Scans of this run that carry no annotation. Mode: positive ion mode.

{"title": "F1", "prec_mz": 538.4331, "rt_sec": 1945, "mz": [103.038, 279.139, 283.256, 297.153, 313.313, 314.311, 327.200, 357.344, 358.331, 521.403, 522.402, 523.389, 536.606, 538.434], "height": [643, 146, 150, 413, 364, 190, 410, 172, 117, 644, 278, 138, 999, 413]}

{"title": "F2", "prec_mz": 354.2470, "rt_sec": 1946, "mz": [97.003, 99.021, 105.068, 126.036, 127.041, 128.032, 354.246], "height": [6, 43, 13, 200, 14, 6, 999]}

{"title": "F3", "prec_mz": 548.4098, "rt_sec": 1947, "mz": [111.111, 133.084, 296.327, 297.283, 298.345, 299.348, 309.193, 339.322, 353.221, 397.243, 406.249, 503.298, 545.384, 546.484], "height": [58, 81, 115, 66, 999, 142, 49, 67, 42, 51, 47, 41, 44, 55]}

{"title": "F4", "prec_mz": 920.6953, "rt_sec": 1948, "mz": [112.108, 296.209, 299.738, 313.325, 331.210, 346.382, 533.503, 575.337, 707.603, 816.664, 874.435, 904.682, 905.680, 906.657], "height": [171, 222, 184, 238, 297, 176, 205, 184, 238, 171, 176, 426, 999, 318]}

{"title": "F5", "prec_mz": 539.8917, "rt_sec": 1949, "mz": [103.043, 279.144, 282.279, 297.161, 327.206, 328.204, 469.432, 475.401, 503.397, 504.398, 506.409, 521.391, 537.488, 537.610], "height": [325, 137, 559, 166, 999, 212, 183, 154, 149, 137, 149, 368, 258, 510]}

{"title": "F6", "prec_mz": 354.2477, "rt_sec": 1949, "mz": [97.004, 99.021, 126.036, 127.038, 128.031, 354.247], "height": [17, 88, 535, 44, 17, 999]}

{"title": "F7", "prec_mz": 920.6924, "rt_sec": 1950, "mz": [316.724, 319.734, 336.198, 341.340, 382.146, 395.282, 397.238, 445.132, 889.525, 904.653, 905.651, 905.924, 906.653, 907.716], "height": [190, 230, 195, 435, 235, 195, 195, 215, 230, 395, 999, 210, 435, 230]}

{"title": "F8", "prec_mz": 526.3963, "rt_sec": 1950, "mz": [111.114, 285.279, 309.200, 327.205, 329.302, 339.336, 371.241, 415.239, 507.430, 508.428, 509.408, 523.599, 524.447, 524.569], "height": [223, 859, 235, 999, 203, 206, 186, 231, 849, 446, 203, 282, 277, 297]}

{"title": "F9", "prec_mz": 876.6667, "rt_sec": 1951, "mz": [133.082, 313.302, 315.292, 329.189, 341.333, 353.222, 358.328, 359.350, 369.376, 558.397, 637.421, 860.652, 861.641, 876.677], "height": [194, 299, 219, 237, 294, 204, 224, 172, 297, 204, 199, 999, 847, 287]}

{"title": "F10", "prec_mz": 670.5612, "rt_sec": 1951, "mz": [101.055, 287.253, 301.278, 315.286, 345.292, 363.298, 400.384, 403.343, 404.349, 459.274, 650.561, 653.503, 654.525, 668.532], "height": [999, 346, 702, 442, 591, 434, 253, 514, 295, 284, 306, 855, 531, 435]}

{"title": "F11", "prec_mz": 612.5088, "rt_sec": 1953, "mz": [279.171, 299.288, 301.274, 302.278, 303.277, 311.286, 343.324, 344.311, 407.330, 415.245, 447.368, 595.468, 610.519, 612.502], "height": [29, 34, 252, 54, 21, 24, 30, 23, 56, 81, 30, 52, 22, 999]}

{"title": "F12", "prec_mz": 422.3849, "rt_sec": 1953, "mz": [89.052, 94.054, 111.145, 131.109, 241.295, 257.248, 297.280, 315.292, 316.293, 374.337, 405.351, 406.379, 420.284, 422.384], "height": [39, 33, 33, 53, 32, 68, 206, 999, 244, 54, 182, 44, 41, 127]}

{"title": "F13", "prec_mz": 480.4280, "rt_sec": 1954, "mz": [103.067, 111.111, 129.081, 271.264, 283.177, 284.158, 329.307, 330.301, 347.306, 387.369, 405.365, 463.402, 464.412, 478.410], "height": [81, 91, 68, 445, 330, 66, 999, 385, 135, 92, 135, 450, 104, 96]}

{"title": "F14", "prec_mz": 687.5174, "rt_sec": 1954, "mz": [117.086, 292.232, 355.056, 359.030, 397.221, 407.321, 415.230, 430.094, 431.098, 483.371, 653.468, 671.501, 685.184, 685.563], "height": [696, 425, 465, 437, 644, 477, 793, 686, 455, 999, 696, 422, 659, 498]}

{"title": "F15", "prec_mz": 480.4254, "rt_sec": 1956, "mz": [103.070, 111.118, 271.261, 272.258, 283.177, 285.277, 329.305, 330.306, 331.308, 387.346, 405.344, 463.405, 464.396, 478.419], "height": [63, 135, 339, 146, 214, 160, 999, 267, 101, 123, 79, 384, 235, 96]}

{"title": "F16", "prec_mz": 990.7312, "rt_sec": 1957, "mz": [109.098, 123.108, 133.087, 311.346, 351.240, 353.217, 354.220, 370.343, 525.518, 543.498, 551.371, 974.718, 975.734, 990.735], "height": [57, 59, 125, 77, 60, 59, 124, 62, 63, 68, 57, 107, 78, 999]}

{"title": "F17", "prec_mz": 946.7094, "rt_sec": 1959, "mz": [89.048, 97.090, 115.070, 282.280, 295.289, 337.221, 339.318, 415.807, 444.445, 485.499, 930.670, 931.670, 933.656, 946.708], "height": [395, 728, 385, 427, 354, 385, 697, 385, 364, 427, 999, 937, 739, 479]}

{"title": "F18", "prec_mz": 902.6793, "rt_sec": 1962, "mz": [123.107, 353.225, 371.163, 443.242, 532.306, 620.508, 631.582, 696.518, 703.627, 784.458, 816.364, 842.441, 886.661, 887.662], "height": [361, 755, 393, 404, 319, 308, 308, 308, 372, 340, 542, 372, 574, 999]}

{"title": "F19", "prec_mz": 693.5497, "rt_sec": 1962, "mz": [319.244, 337.257, 412.286, 413.287, 430.294, 431.303, 448.304, 449.316, 461.285, 640.491, 641.500, 658.504, 675.398, 676.490], "height": [103, 218, 999, 285, 352, 112, 218, 96, 96, 127, 99, 80, 69, 80]}

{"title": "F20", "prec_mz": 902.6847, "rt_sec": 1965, "mz": [97.093, 111.118, 133.111, 327.240, 366.290, 367.307, 383.347, 426.327, 441.266, 457.336, 635.322, 886.646, 887.693, 888.669], "height": [383, 323, 414, 343, 313, 313, 313, 373, 373, 394, 404, 706, 424, 999]}

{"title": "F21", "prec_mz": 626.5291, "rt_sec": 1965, "mz": [301.271, 302.275, 311.295, 319.281, 359.310, 360.312, 377.321, 415.246, 417.357, 435.361, 609.497, 610.507, 611.514, 624.495], "height": [999, 239, 60, 69, 155, 55, 43, 36, 119, 30, 236, 84, 41, 63]}

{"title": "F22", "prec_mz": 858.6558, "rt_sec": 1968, "mz": [109.097, 133.080, 134.089, 291.214, 309.193, 310.201, 339.323, 384.344, 442.256, 592.378, 841.617, 842.632, 843.642, 858.646], "height": [115, 102, 80, 92, 81, 78, 126, 118, 137, 91, 275, 999, 352, 832]}

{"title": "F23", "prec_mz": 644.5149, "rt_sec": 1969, "mz": [121.057, 277.213, 321.244, 359.206, 403.233, 404.248, 459.270, 515.356, 516.360, 517.368, 627.479, 628.482, 644.508], "height": [21, 34, 21, 23, 209, 52, 23, 999, 301, 55, 306, 128, 790]}

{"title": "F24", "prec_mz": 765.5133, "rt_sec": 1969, "mz": [101.060, 299.733, 321.741, 323.189, 325.297, 341.344, 343.245, 369.383, 387.778, 561.493, 669.438, 713.567, 763.559, 765.511], "height": [19, 33, 28, 26, 21, 38, 25, 58, 23, 25, 61, 20, 32, 999]}

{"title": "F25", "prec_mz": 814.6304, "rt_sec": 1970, "mz": [111.108, 117.085, 339.327, 341.336, 353.210, 354.228, 383.357, 427.388, 547.356, 797.594, 798.602, 799.605, 800.615, 814.620], "height": [21, 24, 56, 28, 43, 21, 45, 23, 37, 187, 252, 70, 25, 999]}

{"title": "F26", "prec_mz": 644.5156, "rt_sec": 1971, "mz": [121.059, 321.241, 359.211, 403.227, 404.232, 515.354, 516.362, 517.370, 625.469, 627.481, 628.482, 629.486, 641.564, 644.508], "height": [58, 24, 38, 281, 52, 999, 382, 69, 24, 340, 90, 26, 27, 779]}

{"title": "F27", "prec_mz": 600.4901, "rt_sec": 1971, "mz": [121.063, 277.214, 359.209, 360.209, 361.218, 471.329, 472.333, 473.330, 583.460, 584.454, 600.482], "height": [30, 27, 518, 88, 21, 999, 305, 56, 142, 64, 270]}

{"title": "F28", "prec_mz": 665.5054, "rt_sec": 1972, "mz": [117.086, 283.295, 291.213, 309.235, 341.343, 342.341, 349.265, 407.303, 425.331, 523.380, 649.564, 650.550, 662.483, 663.481], "height": [280, 344, 124, 129, 999, 230, 293, 240, 112, 135, 429, 139, 389, 157]}

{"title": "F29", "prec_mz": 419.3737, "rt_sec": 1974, "mz": [107.052, 262.069, 274.137, 275.290, 276.097, 281.256, 299.257, 347.277, 366.316, 405.337, 417.323, 417.431, 417.740, 419.376], "height": [521, 999, 521, 203, 507, 463, 347, 391, 333, 608, 536, 507, 275, 362]}

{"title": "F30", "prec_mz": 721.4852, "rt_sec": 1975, "mz": [262.193, 283.259, 291.210, 292.717, 327.201, 341.336, 342.332, 493.317, 604.435, 625.405, 626.405, 642.449, 719.513, 721.486], "height": [43, 47, 54, 60, 45, 69, 57, 59, 49, 235, 107, 60, 179, 999]}

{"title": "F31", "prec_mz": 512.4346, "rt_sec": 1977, "mz": [91.048, 107.083, 111.118, 121.071, 271.155, 272.167, 273.158, 277.224, 325.673, 327.213, 365.249, 383.274, 384.280, 495.385], "height": [54, 33, 33, 40, 999, 140, 44, 53, 34, 119, 34, 554, 135, 33]}

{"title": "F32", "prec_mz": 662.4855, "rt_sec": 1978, "mz": [117.090, 291.219, 349.259, 369.221, 387.246, 407.301, 482.378, 484.386, 625.434, 626.443, 642.515, 659.530, 660.465, 662.486], "height": [58, 121, 83, 130, 50, 184, 48, 80, 156, 75, 61, 83, 338, 999]}

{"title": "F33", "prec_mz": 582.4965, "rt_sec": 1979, "mz": [285.269, 286.282, 315.289, 316.287, 329.288, 333.306, 371.237, 373.326, 431.400, 449.384, 563.401, 565.469, 566.452, 580.475], "height": [66, 83, 999, 110, 147, 55, 230, 312, 70, 67, 96, 263, 129, 95]}

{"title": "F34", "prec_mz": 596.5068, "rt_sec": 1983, "mz": [100.069, 145.101, 276.153, 327.184, 349.241, 357.342, 454.387, 463.414, 551.440, 552.460, 580.466, 593.515, 594.536, 596.498], "height": [94, 66, 67, 186, 74, 81, 97, 86, 441, 95, 201, 74, 97, 999]}

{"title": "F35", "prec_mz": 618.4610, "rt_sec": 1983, "mz": [314.309, 315.145, 358.258, 415.249, 439.338, 506.830, 509.910, 510.405, 548.001, 579.468, 581.389, 582.403, 616.449, 618.460], "height": [56, 54, 49, 62, 49, 57, 50, 47, 47, 50, 102, 67, 98, 999]}

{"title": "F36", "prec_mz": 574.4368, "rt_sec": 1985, "mz": [120.100, 121.098, 266.179, 309.208, 365.341, 372.247, 418.356, 508.405, 553.127, 554.449, 570.338, 572.452, 572.547, 574.436], "height": [21, 31, 29, 27, 23, 28, 22, 21, 20, 22, 29, 35, 38, 999]}

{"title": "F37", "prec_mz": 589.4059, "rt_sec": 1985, "mz": [91.051, 105.095, 256.190, 283.177, 325.300, 371.222, 373.150, 453.358, 481.369, 503.665, 586.492, 587.062, 587.447, 589.403], "height": [28, 27, 23, 24, 35, 28, 44, 26, 30, 27, 27, 23, 477, 999]}

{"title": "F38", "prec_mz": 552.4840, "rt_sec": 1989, "mz": [283.164, 297.340, 298.346, 299.349, 507.426, 508.432, 550.628, 552.484], "height": [20, 21, 121, 52, 98, 33, 999, 245]}

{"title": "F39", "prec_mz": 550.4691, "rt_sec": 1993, "mz": [109.099, 111.113, 133.082, 283.175, 284.186, 298.349, 299.351, 339.328, 383.347, 489.424, 533.442, 534.442, 535.443, 550.465], "height": [50, 60, 81, 466, 74, 200, 50, 214, 112, 49, 999, 409, 96, 109]}

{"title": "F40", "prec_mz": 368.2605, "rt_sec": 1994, "mz": [98.000, 99.017, 105.064, 126.031, 126.901, 127.034, 128.036, 265.155, 270.038, 327.859, 342.197, 350.294, 366.022, 368.258], "height": [20, 28, 62, 91, 6, 13, 9, 10, 12, 6, 7, 8, 7, 999]}

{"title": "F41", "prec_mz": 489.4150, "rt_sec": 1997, "mz": [121.042, 133.122, 283.170, 289.272, 410.298, 417.299, 418.053, 432.349, 443.352, 445.197, 454.313, 473.272, 487.376, 487.539], "height": [333, 180, 423, 312, 278, 187, 111, 194, 257, 173, 243, 270, 999, 284]}

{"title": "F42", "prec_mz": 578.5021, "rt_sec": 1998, "mz": [102.121, 108.089, 285.278, 297.275, 298.349, 300.216, 321.207, 327.171, 369.362, 516.385, 533.435, 576.235, 576.574, 578.497], "height": [139, 184, 683, 150, 180, 270, 199, 150, 207, 203, 406, 180, 473, 999]}

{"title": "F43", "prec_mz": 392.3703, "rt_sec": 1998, "mz": [101.068, 133.070, 222.953, 286.130, 375.350, 376.326, 377.363], "height": [714, 114, 214, 143, 999, 342, 514]}

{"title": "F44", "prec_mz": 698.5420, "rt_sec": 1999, "mz": [155.022, 311.292, 312.295, 313.308, 355.318, 675.481, 681.509, 682.521, 683.490, 685.509, 698.537], "height": [27, 999, 221, 35, 33, 25, 178, 73, 24, 22, 393]}

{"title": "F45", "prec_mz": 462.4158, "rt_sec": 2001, "mz": [263.072, 291.167, 295.298, 315.831, 333.812, 377.316, 386.338, 391.345, 424.327, 427.379, 445.382, 445.545, 446.376], "height": [209, 243, 67, 74, 169, 277, 230, 209, 108, 135, 999, 283, 209]}

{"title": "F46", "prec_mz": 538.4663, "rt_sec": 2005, "mz": [117.087, 271.255, 285.284, 299.295, 327.205, 329.297, 330.307, 338.222, 383.344, 387.331, 463.397, 492.564, 521.447, 536.450], "height": [386, 275, 396, 241, 319, 999, 400, 222, 232, 483, 217, 222, 594, 323]}

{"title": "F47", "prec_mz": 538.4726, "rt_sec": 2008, "mz": [99.124, 269.260, 271.251, 283.277, 284.142, 316.311, 329.305, 330.313, 387.344, 463.544, 521.435, 522.473, 536.520, 536.637], "height": [93, 107, 363, 93, 105, 107, 999, 151, 140, 100, 454, 114, 254, 105]}

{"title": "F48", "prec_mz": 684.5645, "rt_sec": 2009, "mz": [250.143, 301.281, 302.268, 311.301, 319.278, 359.316, 361.202, 377.321, 378.358, 475.388, 483.349, 665.480, 666.515, 682.547], "height": [187, 999, 321, 219, 190, 469, 206, 246, 184, 213, 279, 370, 164, 646]}

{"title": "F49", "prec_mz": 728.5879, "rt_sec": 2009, "mz": [95.999, 177.104, 287.245, 329.314, 363.314, 369.346, 404.345, 421.353, 461.396, 711.551, 712.567, 713.542, 726.575, 728.585], "height": [59, 55, 110, 58, 69, 52, 80, 74, 100, 235, 127, 62, 121, 999]}

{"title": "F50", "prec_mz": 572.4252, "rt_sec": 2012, "mz": [277.163, 294.189, 371.221, 406.454, 509.298, 512.655, 523.513, 530.358, 554.447, 555.422, 561.827, 570.101, 570.470, 572.417], "height": [49, 55, 271, 49, 54, 55, 49, 52, 48, 47, 54, 52, 85, 999]}

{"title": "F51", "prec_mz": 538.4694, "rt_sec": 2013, "mz": [104.998, 111.121, 271.264, 272.257, 285.277, 286.279, 327.206, 329.309, 330.312, 387.341, 463.396, 521.427, 522.448, 536.530], "height": [44, 66, 157, 54, 201, 84, 153, 999, 201, 83, 79, 289, 100, 118]}

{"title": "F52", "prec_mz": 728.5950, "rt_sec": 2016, "mz": [117.088, 285.259, 287.275, 309.216, 311.333, 329.303, 345.311, 349.251, 403.324, 479.405, 711.566, 712.561, 726.576, 728.590], "height": [57, 59, 107, 54, 72, 81, 52, 60, 65, 47, 246, 61, 76, 999]}

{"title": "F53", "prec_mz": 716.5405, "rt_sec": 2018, "mz": [110.067, 117.078, 255.165, 271.212, 329.310, 341.340, 350.255, 390.381, 407.315, 465.347, 679.578, 713.524, 714.574, 714.867], "height": [91, 89, 95, 97, 140, 136, 106, 95, 211, 104, 148, 128, 999, 114]}

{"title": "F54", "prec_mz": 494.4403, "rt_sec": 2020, "mz": [278.315, 281.225, 283.199, 285.277, 286.284, 323.164, 326.826, 343.317, 344.303, 368.260, 401.360, 477.431, 479.409, 492.433], "height": [365, 378, 402, 999, 475, 414, 439, 999, 536, 487, 840, 439, 463, 792]}

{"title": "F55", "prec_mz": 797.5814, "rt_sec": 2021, "mz": [115.084, 250.167, 287.278, 291.225, 292.740, 299.730, 314.747, 355.241, 362.222, 411.281, 425.325, 474.444, 522.474, 693.428], "height": [442, 394, 509, 442, 643, 999, 471, 413, 394, 442, 663, 500, 500, 624]}

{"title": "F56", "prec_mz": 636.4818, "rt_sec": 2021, "mz": [279.737, 285.273, 299.745, 315.305, 395.291, 413.400, 428.296, 486.324, 619.452, 621.659, 622.503, 633.419, 634.577, 636.483], "height": [485, 504, 533, 599, 428, 476, 533, 371, 599, 409, 428, 999, 647, 866]}

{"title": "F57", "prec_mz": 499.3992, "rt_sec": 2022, "mz": [284.168, 288.259, 314.195, 317.222, 327.294, 359.206, 401.315, 414.340, 442.246, 448.282, 481.409, 496.573, 497.395, 499.399], "height": [21, 29, 19, 30, 24, 23, 24, 21, 26, 26, 35, 29, 91, 999]}

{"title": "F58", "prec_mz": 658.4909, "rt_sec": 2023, "mz": [101.054, 278.211, 285.088, 311.294, 317.170, 323.209, 327.209, 459.289, 472.289, 530.362, 535.303, 656.538, 656.680, 658.498], "height": [584, 298, 326, 376, 522, 376, 483, 528, 449, 365, 421, 876, 292, 999]}

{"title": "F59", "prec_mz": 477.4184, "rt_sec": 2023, "mz": [262.125, 283.266, 292.237, 305.052, 311.282, 312.287, 339.367, 341.293, 416.381, 434.252, 435.370, 459.393, 461.396, 475.314], "height": [383, 168, 448, 317, 999, 560, 205, 187, 336, 215, 187, 317, 196, 579]}

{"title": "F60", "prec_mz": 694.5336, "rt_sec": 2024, "mz": [117.079, 272.195, 284.273, 291.212, 299.726, 311.293, 369.340, 443.341, 449.231, 463.332, 541.381, 639.497, 641.605, 692.482], "height": [862, 313, 359, 862, 320, 999, 404, 343, 374, 374, 320, 427, 366, 366]}

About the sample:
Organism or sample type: Niallia circulans
Mass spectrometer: micrOTOF-Q II
Study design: Marine bacterial isolates were grown in A1 liquid medium and extracted with ethyl acetate for molecular networking. The runs cover different isolates plus a medium control.
Preparation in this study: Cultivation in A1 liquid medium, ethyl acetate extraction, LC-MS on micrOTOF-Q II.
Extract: ethyl acetate
Medium: A1 liquid medium
Material: culture extract
Data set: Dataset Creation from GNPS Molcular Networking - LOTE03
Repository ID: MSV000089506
